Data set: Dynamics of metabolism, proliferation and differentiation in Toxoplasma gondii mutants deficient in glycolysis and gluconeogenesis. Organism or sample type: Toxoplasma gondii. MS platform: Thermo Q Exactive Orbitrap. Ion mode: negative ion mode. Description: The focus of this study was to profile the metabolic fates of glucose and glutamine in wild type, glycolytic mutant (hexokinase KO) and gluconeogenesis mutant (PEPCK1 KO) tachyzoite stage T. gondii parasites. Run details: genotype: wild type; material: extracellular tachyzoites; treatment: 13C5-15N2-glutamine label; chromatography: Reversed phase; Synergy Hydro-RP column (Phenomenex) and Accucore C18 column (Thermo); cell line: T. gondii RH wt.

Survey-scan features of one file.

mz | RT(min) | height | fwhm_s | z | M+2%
550.041 | 2.19 | 3.8e4 | 3 | - | -
146.996 | 2.19 | 1.4e5 | 21 | - | -
130.983 | 2.19 | 7.1e4 | 19 | - | -
617.126 | 2.19 | 4.5e4 | 2 | - | -
501.010 | 2.19 | 4.3e4 | 2 | - | -
294.954 | 2.19 | 4.2e4 | 2 | - | -
222.886 | 2.19 | 4.1e4 | 3 | - | -
144.066 | 2.19 | 3.7e4 | 3 | - | -
164.947 | 2.19 | 2.7e5 | 36 | - | -
243.062 | 2.19 | 5.4e4 | 5 | - | -
179.055 | 2.19 | 4.9e4 | 17 | - | -
136.917 | 2.19 | 4.6e4 | 1 | - | -
301.985 | 2.19 | 4.4e4 | 1 | - | -
186.929 | 2.20 | 2.1e5 | 33 | - | -
312.876 | 2.20 | 7.5e4 | 7 | - | -
357.142 | 2.20 | 5.8e4 | 8 | - | -
165.055 | 2.20 | 4.9e4 | 5 | - | -
256.077 | 2.20 | 3.9e4 | 5 | - | -
356.010 | 2.20 | 3.7e4 | 5 | - | -
457.028 | 2.21 | 4.8e4 | 9 | - | -
259.047 | 2.21 | 4.1e4 | 4 | - | -
349.104 | 2.21 | 3.6e4 | 3 | - | -
233.060 | 2.22 | 5.2e4 | 13 | - | -
377.100 | 2.22 | 5.0e4 | 10 | - | -
301.066 | 2.22 | 3.9e4 | 3 | - | -
329.061 | 2.22 | 4.5e4 | 6 | - | -
164.034 | 2.22 | 4.1e4 | 1 | - | -
302.101 | 2.22 | 4.1e4 | 3 | - | -
289.033 | 2.22 | 3.7e4 | 6 | - | -
127.014 | 2.23 | 5.1e4 | 6 | - | -
367.050 | 2.23 | 6.7e4 | 4 | - | -
136.931 | 2.23 | 4.4e4 | 11 | - | -
176.974 | 2.23 | 3.7e4 | 6 | - | -
540.055 | 2.23 | 4.0e4 | 3 | - | -
191.019 | 2.23 | 3.8e4 | 2 | - | -
309.053 | 2.23 | 3.3e4 | 2 | - | -
148.993 | 2.24 | 5.2e4 | 8 | - | -
138.920 | 2.24 | 4.3e4 | 5 | - | -
262.964 | 2.24 | 3.6e4 | 5 | - | -
294.954 | 2.24 | 3.6e4 | 5 | - | -
301.985 | 2.24 | 3.4e4 | 1 | - | -
312.885 | 2.24 | 4.2e4 | 3 | - | -
214.048 | 2.24 | 3.5e4 | 5 | - | -
381.114 | 2.25 | 1.0e5 | 9 | - | -
268.961 | 2.25 | 5.3e4 | 10 | - | -
361.065 | 2.25 | 5.3e4 | 8 | - | -
202.970 | 2.25 | 4.9e4 | 6 | - | -
204.985 | 2.25 | 4.0e4 | 3 | - | -
197.902 | 2.25 | 3.7e4 | 3 | - | -
170.025 | 2.25 | 3.2e4 | 4 | - | -
240.982 | 2.25 | 9.8e4 | 9 | - | -
258.932 | 2.25 | 5.3e4 | 8 | - | -
248.900 | 2.25 | 4.2e4 | 6 | - | -
354.012 | 2.25 | 3.6e4 | 2 | - | -
283.872 | 2.26 | 1.2e5 | 13 | - | -
118.022 | 2.26 | 7.9e4 | 9 | - | -
245.898 | 2.26 | 5.2e4 | 3 | - | -
206.988 | 2.26 | 5.2e4 | 7 | - | -
185.006 | 2.26 | 5.1e4 | 6 | - | -
277.861 | 2.26 | 4.9e4 | 3 | - | -
196.959 | 2.26 | 4.7e4 | 9 | - | -
435.038 | 2.26 | 4.3e4 | 8 | - | -
285.869 | 2.26 | 3.9e4 | 9 | - | -
172.022 | 2.26 | 3.8e4 | 7 | - | -
211.002 | 2.26 | 1.6e5 | 9 | - | -
174.977 | 2.26 | 8.4e4 | 11 | - | -
240.991 | 2.26 | 6.1e4 | 7 | - | -
296.082 | 2.26 | 5.7e4 | 9 | - | -
275.018 | 2.26 | 4.0e4 | 2 | - | -
258.057 | 2.26 | 3.7e4 | 4 | - | -
180.912 | 2.26 | 3.6e4 | 17 | - | -
135.970 | 2.27 | 3.9e4 | 5 | - | -
279.858 | 2.27 | 3.4e4 | 3 | - | -
189.020 | 2.27 | 1.5e5 | 10 | - | -
439.073 | 2.27 | 4.4e4 | 2 | - | -
246.081 | 2.27 | 4.4e4 | 5 | - | -
125.023 | 2.27 | 3.3e4 | 1 | - | -
278.990 | 2.28 | 4.3e4 | 3 | - | -
235.076 | 2.28 | 4.8e4 | 5 | - | -
165.836 | 2.28 | 4.2e4 | 10 | - | -
272.032 | 2.28 | 4.1e4 | 5 | - | -
281.875 | 2.28 | 1.2e5 | 14 | - | -
283.069 | 2.28 | 9.7e4 | 5 | - | -
222.906 | 2.28 | 3.8e4 | 6 | - | -
123.036 | 2.29 | 3.6e4 | 3 | - | -
292.926 | 2.29 | 7.1e4 | 13 | - | -
470.113 | 2.29 | 3.6e4 | 3 | - | -
134.894 | 2.29 | 3.4e4 | 2 | - | -
158.846 | 2.30 | 2.4e5 | 30 | - | -
242.944 | 2.30 | 1.7e5 | 34 | - | -
166.832 | 2.30 | 1.4e5 | 17 | - | -
290.929 | 2.30 | 6.8e4 | 14 | - | -
131.001 | 2.30 | 3.4e4 | 3 | - | -
122.975 | 2.30 | 3.3e4 | 4 | - | -
360.142 | 2.30 | 1.5e5 | 9 | - | -
293.055 | 2.30 | 4.5e4 | 6 | - | -
172.867 | 2.30 | 4.5e4 | 3 | - | -
132.029 | 2.30 | 3.8e4 | 2 | - | -
196.943 | 2.30 | 3.7e4 | 19 | - | -
314.136 | 2.31 | 2.6e5 | 12 | - | -
168.042 | 2.31 | 4.1e4 | 6 | - | -
153.868 | 2.31 | 4.9e4 | 2 | - | -
491.094 | 2.31 | 4.7e4 | 6 | - | -
302.101 | 2.31 | 3.6e4 | 3 | - | -
136.917 | 2.31 | 3.3e4 | 6 | - | -
161.842 | 2.32 | 9.6e4 | 26 | - | -
331.135 | 2.32 | 4.4e4 | 6 | - | -
336.118 | 2.32 | 8.8e4 | 7 | - | -
143.070 | 2.32 | 7.5e4 | 311 | - | -
387.153 | 2.32 | 6.7e4 | 9 | - | -
218.874 | 2.32 | 3.6e4 | 2 | - | -
328.059 | 2.32 | 3.3e4 | 2 | - | -
272.125 | 2.32 | 4.2e4 | 6 | - | -
351.072 | 2.32 | 4.1e4 | 3 | - | -
268.103 | 2.33 | 4.6e4 | 6 | - | -
276.018 | 2.33 | 7.3e4 | 10 | - | -
226.918 | 2.33 | 4.6e4 | 30 | - | -
146.960 | 2.34 | 8.7e4 | 89 | - | -
215.009 | 2.34 | 7.2e4 | 5 | - | -
180.066 | 2.34 | 4.1e4 | 6 | - | -
315.140 | 2.34 | 4.1e4 | 8 | - | -
128.034 | 2.35 | 2.9e5 | 17 | - | -
326.866 | 2.35 | 6.3e4 | 45 | - | -
157.011 | 2.35 | 4.2e4 | 7 | - | -
371.158 | 2.35 | 1.9e5 | 10 | - | -
225.061 | 2.35 | 5.2e4 | 12 | - | -
128.877 | 2.36 | 3.7e4 | 2 | - | -
338.113 | 2.36 | 7.9e4 | 9 | - | -
194.927 | 2.36 | 6.2e4 | 33 | - | -
124.039 | 2.36 | 3.7e4 | 5 | - | -
272.078 | 2.36 | 3.5e4 | 5 | - | -
340.110 | 2.36 | 3.3e4 | 4 | - | -
358.126 | 2.36 | 1.3e5 | 9 | - | -
235.072 | 2.36 | 4.8e4 | 8 | - | -
138.859 | 2.37 | 3.6e4 | 7 | - | -
136.862 | 2.38 | 1.6e5 | 10 | - | -
134.864 | 2.38 | 3.5e5 | 12 | - | -
277.861 | 2.38 | 3.7e4 | 5 | - | -
146.938 | 2.39 | 1.6e5 | 11 | - | -
253.087 | 2.40 | 3.7e4 | 7 | - | -
213.113 | 2.40 | 3.5e4 | 7 | - | -
258.916 | 2.41 | 4.3e4 | 28 | - | -
155.873 | 2.41 | 4.2e4 | 3 | - | -
182.896 | 2.41 | 3.8e4 | 18 | - | -
116.034 | 2.41 | 3.3e4 | 16 | - | -
125.872 | 2.42 | 5.3e4 | 7 | - | -
357.142 | 2.42 | 3.2e4 | 7 | - | -
277.010 | 2.42 | 3.2e4 | 7 | - | -
131.001 | 2.42 | 4.3e4 | 5 | - | -
187.873 | 2.42 | 4.2e4 | 2 | - | -
136.051 | 2.42 | 4.1e4 | 17 | - | -
498.177 | 2.43 | 3.5e4 | 3 | - | -
410.028 | 2.43 | 3.4e4 | 10 | - | -
219.077 | 2.43 | 1.4e5 | 8 | - | -
227.894 | 2.43 | 4.3e4 | 40 | - | -
168.948 | 2.43 | 3.5e4 | 6 | - | -
387.100 | 2.43 | 3.2e4 | 4 | - | -
298.871 | 2.44 | 2.2e5 | 90 | - | -
277.050 | 2.44 | 4.3e4 | 7 | - | -
235.076 | 2.45 | 4.0e4 | 7 | - | -
287.039 | 2.46 | 3.3e4 | 4 | - | -
129.055 | 2.47 | 1.8e5 | 78 | - | -
150.030 | 2.47 | 9.8e4 | 3 | - | -
146.938 | 2.49 | 1.7e5 | 4 | - | -
147.065 | 2.50 | 5.9e4 | 14 | - | -
203.844 | 2.50 | 3.7e4 | 20 | - | -
309.053 | 2.50 | 7.8e4 | 21 | - | -
200.805 | 2.50 | 5.3e4 | 12 | - | -
203.799 | 2.50 | 4.1e4 | 13 | - | -
253.827 | 2.51 | 9.4e4 | 23 | - | -
177.844 | 2.51 | 4.0e4 | 16 | - | -
163.846 | 2.52 | 8.2e4 | 21 | - | -
402.995 | 2.52 | 7.2e4 | 75 | - | -
127.869 | 2.52 | 3.2e4 | 9 | - | -
277.060 | 2.53 | 2.3e5 | 8 | - | -
161.849 | 2.53 | 9.0e4 | 23 | - | -
243.081 | 2.53 | 3.8e4 | 3 | - | -
167.034 | 2.53 | 3.5e4 | 17 | - | -
225.897 | 2.53 | 1.2e5 | 348 | - | -
288.092 | 2.53 | 3.2e4 | 7 | - | -
241.083 | 2.54 | 1.7e5 | 8 | - | -
109.040 | 2.54 | 6.0e4 | 8 | - | -
287.089 | 2.55 | 2.2e5 | 8 | - | -
196.811 | 2.55 | 7.5e4 | 22 | - | -
279.057 | 2.55 | 7.8e4 | 7 | - | -
431.179 | 2.57 | 7.0e4 | 12 | - | -
327.114 | 2.57 | 4.2e4 | 6 | - | -
258.819 | 2.58 | 9.5e4 | 26 | - | -
340.152 | 2.58 | 1.1e5 | 9 | - | -
213.088 | 2.58 | 6.2e4 | 12 | - | -
265.083 | 2.59 | 1.5e5 | 9 | - | -
225.113 | 2.59 | 3.3e4 | 1 | - | -
524.940 | 2.60 | 4.6e4 | 22 | - | -
378.098 | 2.60 | 3.3e4 | 6 | - | -
117.055 | 2.60 | 9.8e4 | 93 | - | -
260.816 | 2.60 | 3.5e4 | 15 | - | -
442.018 | 2.60 | 1.2e5 | 83 | - | -
256.822 | 2.60 | 9.8e4 | 26 | - | -
303.088 | 2.60 | 9.4e4 | 7 | - | -
261.813 | 2.60 | 6.7e4 | 27 | - | -
